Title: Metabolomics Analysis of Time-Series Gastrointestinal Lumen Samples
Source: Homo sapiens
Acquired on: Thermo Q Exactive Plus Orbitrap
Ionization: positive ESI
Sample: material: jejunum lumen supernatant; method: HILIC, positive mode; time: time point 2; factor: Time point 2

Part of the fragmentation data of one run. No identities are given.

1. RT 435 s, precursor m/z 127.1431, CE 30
idx	Ion m/z	relative abundance
1	66.1156	69
2	68.1297	188
3	127.1431	1000

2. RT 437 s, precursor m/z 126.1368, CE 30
idx	Ion m/z	relative abundance
1	65.1093	44
2	66.1155	48
3	67.1234	182
4	68.1298	83
5	84.9598	8
6	126.1368	1000

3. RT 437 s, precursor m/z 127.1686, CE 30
idx	Ion m/z	relative abundance
1	127.1207	8
2	127.1430	1000
3	127.1660	7
4	127.1711	7

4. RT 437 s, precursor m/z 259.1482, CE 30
idx	Ion m/z	relative abundance
1	61.4479	859
2	79.8069	844
3	94.9076	895
4	103.4807	829
5	105.4622	1000

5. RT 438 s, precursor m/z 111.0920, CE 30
idx	Ion m/z	relative abundance
1	70.0653	215
2	111.0919	1000

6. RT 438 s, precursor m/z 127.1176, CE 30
idx	Ion m/z	relative abundance
1	66.1156	372
2	68.1297	1000
3	127.1202	63

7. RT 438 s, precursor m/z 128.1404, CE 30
idx	Ion m/z	relative abundance
1	66.1156	294
2	67.1189	360
3	68.1297	832
4	69.1330	1000

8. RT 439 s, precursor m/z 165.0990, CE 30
idx	Ion m/z	relative abundance
1	57.2544	28
2	90.6796	27
3	143.4594	28
4	148.0871	36
5	165.0992	1000

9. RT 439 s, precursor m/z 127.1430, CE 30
idx	Ion m/z	relative abundance
1	66.1156	68
2	68.1297	186
3	127.1431	1000

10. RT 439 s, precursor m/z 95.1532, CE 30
idx	Ion m/z	relative abundance
1	53.1713	57
2	77.1199	358
3	78.1264	148
4	91.7074	67
5	95.1531	1000

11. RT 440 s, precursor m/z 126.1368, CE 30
idx	Ion m/z	relative abundance
1	65.1094	33
2	66.5792	29
3	67.1236	206
4	68.1296	44
5	84.9601	36
6	94.3007	31
7	111.7532	26
8	119.2232	27
9	126.1369	1000

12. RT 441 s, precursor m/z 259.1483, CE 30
idx	Ion m/z	relative abundance
1	59.8774	654
2	76.2523	690
3	90.7790	713
4	107.7718	688
5	120.8668	776
6	124.2968	754
7	128.4901	724
8	190.6662	614
9	201.0515	1000

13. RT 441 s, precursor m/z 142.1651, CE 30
idx	Ion m/z	relative abundance
1	74.0936	198
2	86.0965	1000
3	96.0530	435
4	142.1656	293

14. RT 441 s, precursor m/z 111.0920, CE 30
idx	Ion m/z	relative abundance
1	70.0654	222
2	111.0919	1000

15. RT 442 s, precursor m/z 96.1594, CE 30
idx	Ion m/z	relative abundance
1	62.0891	161
2	79.0545	249
3	81.0575	1000
4	94.0649	171

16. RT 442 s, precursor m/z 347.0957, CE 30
idx	Ion m/z	relative abundance
1	347.0958	1000

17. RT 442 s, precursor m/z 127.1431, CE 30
idx	Ion m/z	relative abundance
1	66.1156	65
2	68.1297	168
3	127.1431	1000

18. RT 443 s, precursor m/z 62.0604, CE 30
idx	Ion m/z	relative abundance
1	57.3260	28
2	62.0604	1000

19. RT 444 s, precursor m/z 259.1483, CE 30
idx	Ion m/z	relative abundance
1	65.3786	682
2	92.8735	678
3	154.6197	614
4	201.4675	1000

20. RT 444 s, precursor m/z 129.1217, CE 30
idx	Ion m/z	relative abundance
1	68.0499	22
2	100.0950	45
3	112.0951	1000
4	129.1217	319

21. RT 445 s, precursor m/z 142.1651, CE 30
idx	Ion m/z	relative abundance
1	62.5131	122
2	74.8001	148
3	75.7479	116
4	86.0968	491
5	96.0527	531
6	96.1596	1000
7	111.3611	122
8	112.4771	134
9	113.9638	212

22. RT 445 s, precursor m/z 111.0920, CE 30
idx	Ion m/z	relative abundance
1	70.0653	214
2	111.0919	1000

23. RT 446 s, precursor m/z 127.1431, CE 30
idx	Ion m/z	relative abundance
1	66.1157	53
2	68.1297	166
3	77.0683	6
4	127.1431	1000

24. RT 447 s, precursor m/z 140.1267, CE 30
idx	Ion m/z	relative abundance
1	98.0798	68
2	99.1000	77
3	112.0953	62
4	116.9720	50
5	140.1271	1000

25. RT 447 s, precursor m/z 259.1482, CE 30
idx	Ion m/z	relative abundance
1	50.1827	745
2	53.1768	760
3	65.2810	793
4	127.9613	749
5	140.3061	697
6	175.3086	797
7	200.7166	1000
8	206.5181	753

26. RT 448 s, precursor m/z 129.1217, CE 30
idx	Ion m/z	relative abundance
1	64.0343	29
2	100.0953	33
3	105.0320	22
4	112.0951	1000
5	129.1218	318

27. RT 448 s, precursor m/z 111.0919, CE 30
idx	Ion m/z	relative abundance
1	70.0653	211
2	111.0919	1000

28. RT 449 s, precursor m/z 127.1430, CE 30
idx	Ion m/z	relative abundance
1	60.7540	17
2	61.9977	15
3	66.1156	34
4	68.1297	193
5	92.4996	17
6	120.5410	17
7	127.1430	1000

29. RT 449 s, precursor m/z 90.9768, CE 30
idx	Ion m/z	relative abundance
1	50.9789	1000
2	62.2312	916
3	75.7175	884
4	85.8980	772

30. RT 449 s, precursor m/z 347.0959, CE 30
idx	Ion m/z	relative abundance
1	212.1099	5
2	263.1263	5
3	347.0958	1000
